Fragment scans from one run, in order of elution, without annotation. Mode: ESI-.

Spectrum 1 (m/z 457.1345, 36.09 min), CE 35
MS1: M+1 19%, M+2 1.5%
162.942 [999]
325.198 [166]
205.038 [111]
161.051 [44]
293.252 [28]
439.314 [27]
337.165 [23]
413.406 [21]
235.135 [18]
411.333 [17]
133.126 [16]
281.179 [16]
187.154 [15]
263.091 [12]
144.839 [12]

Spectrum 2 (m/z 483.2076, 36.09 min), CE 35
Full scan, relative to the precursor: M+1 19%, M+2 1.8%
423.330 [999]
307.247 [825]
465.307 [816]
160.899 [273]
174.978 [245]
403.291 [222]
365.241 [157]
156.934 [154]
447.225 [147]
437.406 [138]
321.183 [135]
421.263 [80]
351.333 [63]
275.186 [63]
440.205 [57]
377.412 [55]
347.179 [54]
439.155 [43]
397.340 [39]
142.828 [35]
283.320 [27]
445.121 [24]
253.052 [22]
172.797 [22]
418.193 [20]
257.187 [19]
301.318 [18]
349.314 [18]

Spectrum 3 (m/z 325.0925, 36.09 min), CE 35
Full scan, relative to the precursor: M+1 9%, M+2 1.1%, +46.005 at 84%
162.967 [999]
119.056 [72]

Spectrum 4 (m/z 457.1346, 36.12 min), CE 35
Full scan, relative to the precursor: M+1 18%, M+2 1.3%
162.973 [999]
325.183 [140]
205.047 [133]
161.030 [60]
235.007 [35]
411.213 [30]
132.973 [28]
413.272 [24]
281.133 [24]
216.997 [21]
191.109 [14]
439.259 [13]
337.133 [13]
293.198 [10]

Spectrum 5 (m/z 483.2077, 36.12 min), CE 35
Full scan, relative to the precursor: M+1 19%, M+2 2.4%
307.297 [999]
423.306 [684]
465.363 [556]
174.892 [321]
160.946 [178]
156.970 [151]
447.288 [139]
403.357 [138]
365.399 [100]
421.370 [98]
351.251 [78]
439.374 [66]
158.830 [53]
377.370 [51]
336.982 [42]
289.227 [37]
308.220 [34]
407.353 [22]
265.297 [21]
142.958 [18]
335.156 [15]
379.137 [14]
437.217 [14]
259.246 [12]
150.934 [11]
387.000 [10]

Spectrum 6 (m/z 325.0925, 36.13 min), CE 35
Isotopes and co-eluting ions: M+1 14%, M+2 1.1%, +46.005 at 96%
163.026 [999]
118.968 [83]

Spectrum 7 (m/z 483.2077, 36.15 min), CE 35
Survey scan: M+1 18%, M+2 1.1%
423.302 [999]
307.281 [884]
465.334 [750]
174.982 [425]
365.420 [314]
437.235 [306]
403.357 [236]
447.311 [191]
156.996 [181]
439.227 [150]
421.217 [147]
160.978 [134]
289.254 [117]
241.224 [89]
377.333 [79]
337.209 [57]
173.144 [36]
351.391 [33]
305.086 [31]
361.382 [26]
158.976 [23]
347.391 [22]
379.449 [21]
466.151 [20]
318.185 [19]
396.942 [19]
319.064 [15]
151.062 [15]

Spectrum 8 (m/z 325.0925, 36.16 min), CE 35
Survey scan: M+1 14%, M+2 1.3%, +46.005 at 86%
162.981 [999]
118.959 [62]

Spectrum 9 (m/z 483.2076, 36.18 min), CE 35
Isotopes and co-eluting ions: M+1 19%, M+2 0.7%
307.171 [999]
423.301 [759]
465.336 [670]
174.978 [369]
161.058 [270]
437.210 [107]
156.992 [99]
377.291 [71]
403.255 [62]
447.331 [58]
336.201 [50]
241.017 [46]
421.339 [36]
158.934 [34]
424.508 [26]
153.012 [26]
365.096 [23]
193.172 [22]
339.349 [22]
347.133 [21]
439.445 [19]
275.119 [17]
405.348 [16]
407.224 [15]
138.951 [15]
224.975 [15]
253.222 [14]
422.186 [12]

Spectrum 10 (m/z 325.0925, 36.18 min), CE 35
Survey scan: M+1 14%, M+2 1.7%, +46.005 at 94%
162.998 [999]
118.992 [71]

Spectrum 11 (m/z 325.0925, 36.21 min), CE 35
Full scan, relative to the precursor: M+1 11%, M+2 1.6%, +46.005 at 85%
162.969 [999]
118.965 [62]

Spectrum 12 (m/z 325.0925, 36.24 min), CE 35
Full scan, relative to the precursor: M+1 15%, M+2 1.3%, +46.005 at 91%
162.971 [999]
119.045 [66]

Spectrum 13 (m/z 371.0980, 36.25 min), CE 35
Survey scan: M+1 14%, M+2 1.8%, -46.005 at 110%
167.011 [999]
325.028 [330]
163.050 [170]
326.963 [113]
152.055 [92]
352.979 [65]
209.005 [36]
122.904 [30]
351.423 [30]
119.162 [24]
165.028 [17]
235.190 [15]
342.139 [13]
299.253 [10]
311.329 [10]

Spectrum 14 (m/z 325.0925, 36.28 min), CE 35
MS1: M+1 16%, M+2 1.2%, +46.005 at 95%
162.972 [999]
119.048 [76]

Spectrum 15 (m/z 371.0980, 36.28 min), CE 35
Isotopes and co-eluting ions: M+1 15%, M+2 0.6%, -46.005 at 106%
167.053 [999]
325.238 [228]
163.075 [211]
152.011 [110]
327.086 [82]
165.139 [51]
107.967 [50]
209.203 [27]
283.160 [22]
355.720 [19]
341.220 [16]
240.948 [14]
112.937 [14]
275.117 [13]
284.057 [12]
310.971 [12]
321.291 [11]
340.086 [11]
183.145 [11]

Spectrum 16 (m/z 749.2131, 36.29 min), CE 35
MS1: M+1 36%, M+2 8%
705.212 [999]
381.158 [222]
441.171 [92]
442.865 [86]
220.947 [75]
527.044 [67]
305.041 [54]
687.153 [51]
423.094 [50]
465.381 [49]
663.313 [49]
545.000 [41]
645.305 [36]
339.172 [30]
483.256 [30]
704.557 [30]
219.115 [30]
727.514 [29]
398.952 [26]
323.048 [18]
304.371 [16]
602.803 [16]
563.287 [15]
524.329 [14]
728.987 [14]
249.212 [13]
464.701 [13]
703.283 [12]

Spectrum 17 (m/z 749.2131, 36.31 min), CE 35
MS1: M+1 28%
705.183 [999]
381.214 [138]
442.530 [67]
526.960 [66]
441.251 [54]
221.084 [52]
423.294 [51]
687.020 [48]
443.148 [43]
544.935 [42]
663.221 [38]
219.070 [31]
304.999 [31]
727.449 [29]
483.145 [24]
644.962 [22]
602.689 [22]
573.017 [21]
304.315 [21]
543.072 [20]
321.033 [20]
261.148 [17]
339.116 [16]
731.326 [14]
464.910 [14]
668.218 [13]
303.185 [11]
705.855 [11]

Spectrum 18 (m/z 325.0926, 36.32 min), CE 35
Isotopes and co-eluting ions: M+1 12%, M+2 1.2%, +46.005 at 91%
163.006 [999]
118.980 [72]

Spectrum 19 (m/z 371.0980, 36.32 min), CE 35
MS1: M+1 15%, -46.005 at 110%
166.950 [999]
325.145 [162]
152.031 [102]
327.120 [80]
163.028 [47]
122.966 [25]
107.949 [25]
208.874 [25]
165.152 [24]
275.256 [23]
241.096 [19]
259.103 [19]
356.127 [17]
141.055 [16]
352.990 [15]

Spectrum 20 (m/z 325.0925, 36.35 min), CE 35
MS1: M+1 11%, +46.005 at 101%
162.957 [999]
119.042 [66]

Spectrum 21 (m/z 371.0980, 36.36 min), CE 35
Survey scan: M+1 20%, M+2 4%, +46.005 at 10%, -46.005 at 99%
166.954 [999]
151.993 [84]
325.107 [84]
108.056 [28]
162.975 [28]
353.184 [24]
356.188 [20]
327.185 [18]
241.015 [16]
122.935 [12]
209.137 [12]

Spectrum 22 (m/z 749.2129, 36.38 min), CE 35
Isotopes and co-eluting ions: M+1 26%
705.264 [999]
381.292 [103]
220.960 [94]
304.892 [73]
423.217 [62]
442.542 [58]
380.652 [54]
545.056 [46]
687.152 [43]
703.287 [34]
218.993 [33]
464.982 [33]
526.522 [23]
665.482 [20]
663.155 [18]
619.389 [18]
443.154 [18]
399.191 [18]
249.147 [16]
712.490 [15]
339.130 [15]
644.920 [14]
287.135 [13]
261.186 [13]
486.111 [13]
659.212 [12]
732.311 [12]
585.147 [12]

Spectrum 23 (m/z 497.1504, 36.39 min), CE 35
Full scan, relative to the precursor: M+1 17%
453.252 [999]
335.194 [759]
173.113 [309]
275.190 [174]
245.112 [46]
215.117 [19]
461.190 [18]
451.056 [15]
197.038 [14]
478.581 [13]

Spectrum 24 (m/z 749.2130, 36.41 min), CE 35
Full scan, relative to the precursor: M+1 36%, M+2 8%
705.151 [999]
381.259 [175]
442.867 [105]
441.190 [83]
220.899 [82]
663.259 [73]
465.216 [57]
304.760 [50]
687.387 [45]
423.264 [36]
480.332 [33]
544.915 [32]
399.252 [32]
645.050 [29]
526.843 [24]
713.157 [22]
218.817 [19]
338.970 [18]
522.674 [17]
483.260 [17]
691.937 [16]
542.461 [16]
731.233 [16]
684.871 [14]
302.989 [14]
602.474 [13]
727.402 [12]
587.373 [12]

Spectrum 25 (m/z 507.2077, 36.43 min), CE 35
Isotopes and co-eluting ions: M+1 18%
461.280 [999]
489.389 [58]
447.173 [51]
175.006 [22]
345.196 [22]
471.346 [20]
331.294 [16]
445.137 [13]
427.420 [13]
463.130 [13]
325.163 [11]

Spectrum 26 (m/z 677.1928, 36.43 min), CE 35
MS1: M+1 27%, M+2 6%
633.271 [999]
451.235 [15]

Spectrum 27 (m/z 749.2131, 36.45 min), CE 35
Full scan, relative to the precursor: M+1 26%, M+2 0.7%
705.220 [999]
381.162 [194]
220.996 [111]
304.753 [96]
527.078 [68]
442.971 [65]
423.186 [63]
687.321 [49]
441.319 [45]
339.162 [44]
399.128 [40]
411.345 [34]
243.157 [31]
645.224 [28]
703.320 [28]
219.096 [27]
465.172 [26]
442.334 [26]
686.312 [26]
663.214 [22]
544.686 [22]
483.156 [19]
602.863 [18]
731.263 [17]
573.610 [17]
279.085 [16]
284.969 [12]
447.307 [11]

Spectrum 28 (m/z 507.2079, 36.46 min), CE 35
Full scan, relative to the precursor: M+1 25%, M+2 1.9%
461.212 [999]
447.216 [32]
489.272 [28]
463.081 [14]
445.266 [10]

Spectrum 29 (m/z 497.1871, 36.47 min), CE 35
335.201 [999]
453.255 [927]
173.140 [329]
275.108 [223]
244.983 [87]
461.352 [20]
479.392 [20]
215.072 [20]
197.106 [19]
317.079 [17]

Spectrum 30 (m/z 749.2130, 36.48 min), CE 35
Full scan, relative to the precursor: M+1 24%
705.285 [999]
381.164 [126]
220.922 [73]
526.881 [65]
423.208 [36]
442.813 [35]
687.282 [34]
544.662 [31]
663.308 [30]
483.366 [28]
339.080 [27]
703.377 [23]
540.643 [20]
441.273 [19]
686.109 [18]
399.049 [18]
243.113 [18]
248.920 [18]
263.097 [16]
261.012 [15]
731.255 [14]
219.159 [13]
305.350 [13]
320.902 [13]
361.328 [12]
439.232 [11]

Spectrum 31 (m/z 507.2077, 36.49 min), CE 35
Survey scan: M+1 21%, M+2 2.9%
461.320 [999]
447.247 [23]
489.311 [21]
345.018 [14]
427.282 [11]
445.317 [10]

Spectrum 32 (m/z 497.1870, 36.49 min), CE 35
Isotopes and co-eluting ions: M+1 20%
453.185 [999]
335.146 [792]
173.046 [343]
275.146 [274]
245.034 [50]
215.072 [31]
461.316 [23]
317.131 [18]
179.014 [16]
479.196 [14]
197.014 [14]

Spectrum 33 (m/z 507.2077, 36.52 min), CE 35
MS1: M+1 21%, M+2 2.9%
461.331 [999]
345.093 [21]
489.248 [21]

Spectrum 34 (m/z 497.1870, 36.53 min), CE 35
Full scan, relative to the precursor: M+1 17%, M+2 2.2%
335.098 [999]
453.233 [911]
173.008 [341]
275.170 [245]
244.989 [63]
215.025 [36]
461.298 [27]
479.423 [26]
197.251 [18]
341.173 [17]
317.105 [13]

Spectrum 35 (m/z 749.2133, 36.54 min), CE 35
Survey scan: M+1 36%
705.172 [999]
381.084 [144]
465.140 [72]
442.803 [67]
304.909 [62]
703.298 [57]
526.846 [51]
603.249 [40]
663.206 [39]
423.242 [39]
441.502 [33]
633.507 [30]
399.364 [29]
731.069 [27]
281.159 [25]
687.275 [25]
686.226 [24]
339.215 [19]
545.046 [18]
424.658 [17]
382.931 [16]
634.572 [16]
283.266 [14]
231.155 [14]
248.919 [14]
520.375 [14]
540.030 [13]
586.008 [13]

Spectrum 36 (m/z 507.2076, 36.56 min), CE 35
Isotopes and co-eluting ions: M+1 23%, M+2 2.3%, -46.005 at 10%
461.255 [999]
489.247 [17]
345.151 [11]
447.327 [10]

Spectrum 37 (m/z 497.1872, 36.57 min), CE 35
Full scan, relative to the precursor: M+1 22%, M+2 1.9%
335.143 [999]
453.263 [555]
173.029 [394]
275.090 [281]
245.095 [68]
461.244 [59]
215.149 [37]
197.068 [21]
341.275 [14]
479.282 [10]

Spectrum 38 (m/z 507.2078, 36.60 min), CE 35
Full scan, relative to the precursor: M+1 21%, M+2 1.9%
461.237 [999]

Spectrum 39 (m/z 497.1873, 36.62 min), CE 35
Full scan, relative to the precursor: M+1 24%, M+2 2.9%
335.166 [999]
453.246 [637]
173.081 [387]
275.125 [283]
461.233 [104]
244.938 [41]
479.291 [36]
341.279 [30]
451.236 [20]
197.048 [16]
437.113 [15]
215.102 [14]
423.201 [11]

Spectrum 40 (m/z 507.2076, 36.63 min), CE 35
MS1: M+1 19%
461.270 [999]
345.294 [11]

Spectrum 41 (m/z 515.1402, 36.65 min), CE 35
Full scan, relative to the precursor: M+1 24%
337.150 [999]
177.062 [552]
497.158 [361]
471.122 [265]
355.174 [259]
193.046 [250]
479.360 [226]
339.194 [201]
277.041 [109]
214.926 [109]
353.060 [99]
175.076 [91]
469.353 [38]
453.314 [36]
173.051 [36]
217.120 [31]
427.419 [30]
395.087 [29]
160.893 [27]
304.095 [26]
236.145 [26]
429.400 [25]
431.253 [24]
219.117 [24]
419.417 [23]
381.106 [23]
467.482 [22]
313.137 [22]

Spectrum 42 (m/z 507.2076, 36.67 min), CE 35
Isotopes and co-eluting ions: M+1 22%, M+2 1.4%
461.246 [999]
447.239 [12]
489.210 [10]

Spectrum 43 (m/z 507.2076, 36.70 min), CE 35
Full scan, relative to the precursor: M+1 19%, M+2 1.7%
461.277 [999]

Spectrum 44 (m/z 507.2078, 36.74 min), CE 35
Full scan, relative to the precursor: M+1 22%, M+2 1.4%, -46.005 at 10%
461.290 [999]

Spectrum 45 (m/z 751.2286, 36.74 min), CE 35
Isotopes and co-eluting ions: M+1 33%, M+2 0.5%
707.305 [999]
621.419 [11]
665.422 [10]

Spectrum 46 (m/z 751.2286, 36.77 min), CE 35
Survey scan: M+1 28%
707.326 [999]
665.314 [10]

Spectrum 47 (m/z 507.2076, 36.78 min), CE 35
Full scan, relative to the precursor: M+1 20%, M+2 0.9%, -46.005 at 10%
461.262 [999]

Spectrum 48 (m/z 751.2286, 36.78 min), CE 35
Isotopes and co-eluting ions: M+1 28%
708.276 [999]

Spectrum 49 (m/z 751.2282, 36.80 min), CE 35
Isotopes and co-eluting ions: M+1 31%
707.293 [999]
665.328 [12]

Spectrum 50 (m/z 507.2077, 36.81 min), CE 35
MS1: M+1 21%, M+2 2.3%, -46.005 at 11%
461.308 [999]
463.161 [15]

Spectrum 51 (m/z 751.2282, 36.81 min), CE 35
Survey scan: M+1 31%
708.479 [999]
707.838 [211]

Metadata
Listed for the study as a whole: Petroselinum crispum, blank sample
Acquired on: LTQ-FT (Thermo Fisher Scientific)
Run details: cultivar: Paramount; tissue: root; treatment: cultivation shelf grown; organism: Petroselinum crispum
Title: LC-MS analysis of parsley
Accession: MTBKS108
